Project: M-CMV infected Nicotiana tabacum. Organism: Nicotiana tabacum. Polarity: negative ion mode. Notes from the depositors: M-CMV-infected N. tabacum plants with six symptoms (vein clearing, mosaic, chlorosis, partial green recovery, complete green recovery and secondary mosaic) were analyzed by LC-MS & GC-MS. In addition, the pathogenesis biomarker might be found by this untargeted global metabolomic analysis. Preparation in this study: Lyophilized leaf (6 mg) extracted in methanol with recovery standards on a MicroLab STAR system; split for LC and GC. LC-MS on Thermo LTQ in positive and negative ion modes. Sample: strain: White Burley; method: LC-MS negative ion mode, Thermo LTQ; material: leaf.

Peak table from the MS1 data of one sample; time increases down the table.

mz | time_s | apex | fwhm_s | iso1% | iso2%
381.3 | 41 | 1.0e4 | 2 | 30 | -
102.1 | 41 | 1.0e4 | 6 | - | -
166.1 | 41 | 9.6e3 | 6 | - | -
168.2 | 41 | 9.1e3 | 3 | - | -
371.2 | 41 | 8.9e3 | 2 | - | -
104.1 | 41 | 6.8e3 | 3 | - | -
270.0 | 41 | 6.7e3 | 3 | 31 | -
122.1 | 41 | 6.3e3 | 6 | - | -
322.0 | 41 | 6.1e3 | 3 | - | -
284.1 | 41 | 5.9e3 | 3 | - | -
380.1 | 41 | 5.8e3 | 3 | - | -
636.0 | 41 | 5.5e3 | 2 | - | -
179.1 | 41 | 2.5e5 | 2 | 7 | 4
242.1 | 41 | 3.5e4 | 4 | - | -
184.1 | 41 | 3.3e4 | 3 | - | -
225.1 | 41 | 2.6e4 | 3 | 25 | 12
215.1 | 41 | 1.6e4 | 2 | 16 | -
365.3 | 41 | 1.1e4 | 3 | - | -
88.1 | 41 | 8.5e3 | 6 | - | -
143.1 | 41 | 8.2e3 | 3 | - | -
359.0 | 41 | 7.3e3 | 3 | - | -
217.1 | 41 | 6.0e3 | 3 | - | -
193.1 | 41 | 5.9e3 | 5 | - | -
183.1 | 41 | 5.9e3 | 4 | - | -
151.2 | 41 | 5.8e3 | 5 | - | -
144.2 | 41 | 5.5e3 | 2 | - | -
133.0 | 42 | 5.0e4 | 6 | 9 | -
207.9 | 42 | 1.7e4 | 2 | - | -
279.0 | 42 | 1.3e4 | 4 | - | -
121.1 | 42 | 8.2e3 | 9 | - | -
315.2 | 42 | 5.8e3 | 4 | - | -
87.0 | 43 | 3.9e4 | 2 | - | -
175.1 | 43 | 3.3e4 | 2 | 9 | -
101.0 | 43 | 1.2e4 | 11 | - | -
364.1 | 43 | 1.6e4 | 2 | - | -
103.0 | 43 | 1.3e4 | 4 | - | -
128.1 | 43 | 1.1e4 | 3 | - | -
368.1 | 43 | 7.1e3 | 2 | - | -
154.1 | 43 | 5.4e3 | 3 | - | -
160.9 | 44 | 1.1e5 | 7 | - | -
91.0 | 44 | 5.2e4 | 151 | - | -
137.0 | 44 | 8.0e3 | 5 | - | -
355.1 | 44 | 7.0e3 | 3 | - | -
200.9 | 44 | 6.4e3 | 7 | - | -
114.1 | 44 | 8.5e3 | 3 | - | -
260.2 | 44 | 7.2e3 | 2 | - | -
360.7 | 44 | 5.4e3 | 4 | - | -
259.0 | 45 | 8.1e3 | 2 | - | -
415.2 | 45 | 5.0e4 | 3 | 16 | 6
453.2 | 45 | 1.4e4 | 3 | 18 | 15
157.1 | 45 | 6.8e3 | 9 | - | -
437.2 | 45 | 5.8e3 | 3 | 38 | 26
253.1 | 46 | 3.0e4 | 2 | 27 | -
119.0 | 46 | 1.2e4 | 24 | - | -
158.1 | 47 | 1.4e4 | 3 | - | -
173.1 | 48 | 6.5e3 | 4 | - | -
188.1 | 48 | 2.0e4 | 2 | - | -
204.1 | 48 | 6.2e3 | 2 | - | -
422.9 | 49 | 2.2e4 | 2 | 16 | 17
721.2 | 49 | 1.1e4 | 2 | 36 | 12
341.2 | 50 | 2.8e5 | 2 | 11 | 3
683.0 | 50 | 3.4e4 | 2 | 32 | 10
387.0 | 50 | 2.5e4 | 2 | 25 | 6
404.2 | 50 | 2.2e4 | 2 | 14 | -
363.1 | 50 | 2.0e4 | 3 | 27 | 20
705.2 | 50 | 1.0e4 | 2 | 31 | 23
116.1 | 52 | 1.1e4 | 4 | - | -
174.1 | 53 | 7.0e3 | 3 | - | -
503.2 | 56 | 7.1e3 | 2 | 27 | 8
222.7 | 60 | 9.1e3 | 18 | - | -
208.9 | 64 | 1.7e4 | 3 | 21 | 26
197.0 | 64 | 5.4e3 | 3 | - | -
151.0 | 65 | 3.0e5 | 2 | 7 | 5
343.0 | 65 | 1.2e4 | 3 | 23 | 25
137.0 | 69 | 2.0e4 | 2 | - | -
330.1 | 70 | 7.5e4 | 4 | 14 | 3
246.9 | 70 | 2.9e4 | 1 | 11 | -
123.1 | 70 | 9.0e3 | 2 | - | -
203.1 | 70 | 6.8e3 | 1 | 11 | -
218.0 | 71 | 1.3e5 | 2 | 11 | 6
309.1 | 71 | 7.3e3 | 2 | 17 | -
180.1 | 71 | 5.9e3 | 5 | - | -
168.0 | 73 | 2.4e4 | 2 | 11 | -
187.1 | 74 | 9.7e3 | 4 | - | -
150.1 | 74 | 8.7e3 | 5 | - | -
242.1 | 75 | 9.0e3 | 3 | 22 | -
244.0 | 76 | 1.2e4 | 3 | 17 | 8
208.1 | 78 | 9.3e3 | 2 | - | -
217.1 | 78 | 5.7e3 | 2 | - | -
500.2 | 80 | 9.2e3 | 2 | - | -
329.0 | 80 | 6.9e3 | 3 | - | -
218.0 | 81 | 1.2e4 | 2 | - | -
283.1 | 82 | 1.1e4 | 2 | 25 | 19
243.0 | 82 | 3.2e5 | 2 | 11 | 2
487.0 | 82 | 2.9e4 | 2 | - | -
289.0 | 82 | 2.2e4 | 2 | 24 | 7
111.1 | 82 | 1.9e4 | 2 | - | -
306.1 | 83 | 3.0e4 | 2 | 20 | 10
377.0 | 83 | 1.7e4 | 2 | 19 | 4
279.1 | 83 | 1.6e4 | 2 | 12 | -
281.1 | 83 | 5.6e3 | 2 | - | -
133.0 | 83 | 5.6e5 | 2 | 6 | -
178.9 | 83 | 1.9e4 | 5 | 13 | -
191.0 | 83 | 9.9e3 | 2 | - | -
130.2 | 84 | 2.6e4 | 2 | - | -
344.1 | 84 | 5.6e3 | 2 | 32 | -
355.1 | 85 | 1.0e4 | 2 | 17 | -
218.1 | 86 | 6.3e4 | 2 | 12 | -
237.1 | 86 | 6.3e3 | 2 | 16 | -
243.0 | 87 | 6.2e4 | 2 | 11 | 6
346.1 | 87 | 4.5e4 | 2 | 12 | 2
433.1 | 88 | 6.2e3 | 2 | 25 | 8
216.0 | 88 | 7.4e3 | 2 | - | -
228.0 | 91 | 2.0e4 | 2 | 14 | -
385.1 | 94 | 4.9e4 | 2 | 19 | 4
222.9 | 94 | 9.9e3 | 2 | 13 | -
282.2 | 95 | 7.4e3 | 2 | - | -
207.0 | 95 | 6.6e3 | 2 | 19 | -
134.0 | 96 | 2.6e5 | 2 | 8 | -
197.0 | 96 | 3.1e4 | 2 | 10 | -
293.2 | 96 | 1.3e4 | 2 | 14 | 6
180.0 | 96 | 8.1e3 | 2 | - | -
260.9 | 97 | 1.1e4 | 2 | 14 | -
232.1 | 97 | 1.2e4 | 2 | 16 | 4
282.0 | 98 | 9.8e3 | 1 | - | -
446.1 | 99 | 6.0e3 | 3 | 28 | -
293.1 | 100 | 1.2e4 | 2 | 14 | -
357.1 | 100 | 7.9e3 | 2 | 19 | 10
430.1 | 101 | 5.8e3 | 2 | 28 | 6
330.1 | 103 | 2.1e4 | 2 | 17 | 3
136.0 | 103 | 1.3e4 | 3 | - | -
328.1 | 103 | 6.0e3 | 2 | 22 | -
339.1 | 106 | 6.7e3 | 2 | 14 | -
307.1 | 108 | 1.3e4 | 2 | 16 | 7
251.0 | 108 | 8.1e3 | 2 | 13 | -
504.2 | 109 | 8.0e3 | 2 | 26 | 7
354.9 | 112 | 9.3e3 | 2 | 20 | 9
172.1 | 115 | 1.6e5 | 2 | 10 | 1
171.1 | 115 | 8.3e4 | 2 | - | -
170.1 | 115 | 4.8e4 | 2 | - | -
169.2 | 115 | 1.7e4 | 2 | - | -
307.2 | 115 | 5.6e3 | 2 | 15 | -
337.1 | 116 | 2.1e4 | 2 | 19 | 4
164.0 | 117 | 5.5e4 | 2 | - | -
186.1 | 121 | 1.8e4 | 3 | - | -
241.1 | 121 | 6.4e3 | 2 | 17 | -
173.0 | 126 | 7.1e3 | 2 | 11 | -
367.1 | 129 | 1.6e4 | 2 | 19 | 6
648.4 | 130 | 1.8e4 | 2 | 54 | 26
625.7 | 130 | 9.1e3 | 2 | - | -
664.4 | 130 | 6.8e3 | 2 | 41 | 14
208.1 | 130 | 1.0e6 | 2 | 12 | 2
417.1 | 130 | 2.0e5 | 2 | 22 | 5
416.2 | 130 | 5.3e4 | 2 | - | -
254.0 | 130 | 3.1e4 | 2 | - | -
439.3 | 130 | 1.3e4 | 2 | 29 | 10
626.1 | 130 | 1.0e4 | 4 | - | -
207.1 | 131 | 8.5e4 | 2 | - | -
415.4 | 131 | 9.5e3 | 2 | - | -
206.3 | 131 | 5.7e3 | 2 | - | -
203.1 | 132 | 2.0e4 | 2 | 13 | -
247.1 | 134 | 1.3e4 | 2 | 12 | -
263.1 | 136 | 5.9e3 | 2 | 21 | -
351.1 | 136 | 1.2e4 | 2 | 18 | -
368.0 | 137 | 1.3e4 | 2 | 18 | -
279.2 | 140 | 6.8e3 | 4 | 16 | -
307.2 | 140 | 5.5e3 | 2 | 17 | 11
450.1 | 142 | 5.4e3 | 2 | 26 | -
368.0 | 144 | 9.3e3 | 2 | 19 | 7
299.2 | 145 | 1.5e4 | 2 | 13 | -
337.2 | 146 | 1.3e4 | 3 | 16 | -
323.2 | 149 | 7.3e3 | 2 | 20 | -
351.2 | 150 | 3.8e4 | 2 | 15 | 4
349.1 | 150 | 5.4e3 | 2 | 24 | -
126.1 | 154 | 1.9e4 | 2 | 17 | -
467.2 | 154 | 1.0e4 | 2 | 23 | 12
318.9 | 161 | 7.2e3 | 2 | 16 | -
261.1 | 163 | 3.1e4 | 2 | 13 | 3
450.2 | 164 | 2.2e4 | 2 | 23 | 5
175.0 | 165 | 9.0e3 | 2 | 15 | -
472.3 | 167 | 1.7e4 | 2 | 23 | 5
171.1 | 170 | 7.1e3 | 8 | - | -
686.4 | 175 | 2.1e4 | 2 | 37 | 11
282.0 | 175 | 8.4e3 | 3 | - | -
387.2 | 175 | 6.0e3 | 2 | 25 | -
293.2 | 176 | 1.2e4 | 2 | 21 | -
622.3 | 176 | 5.9e3 | 2 | 35 | -
198.0 | 176 | 1.2e6 | 2 | 13 | 30
396.9 | 176 | 1.8e5 | 2 | 28 | -
398.9 | 176 | 1.1e5 | 2 | 23 | 28
243.8 | 176 | 1.9e4 | 2 | 21 | -
600.1 | 176 | 1.5e4 | 2 | 25 | 29
419.1 | 176 | 1.3e4 | 2 | 28 | -
620.3 | 176 | 1.2e4 | 2 | 32 | -
821.0 | 176 | 9.8e3 | 2 | 35 | -
618.3 | 176 | 9.4e3 | 2 | 47 | -
819.0 | 176 | 6.9e3 | 2 | 57 | -
421.2 | 176 | 6.9e3 | 3 | 39 | -
245.9 | 176 | 6.2e3 | 2 | - | -
468.0 | 177 | 1.8e4 | 1 | 22 | -
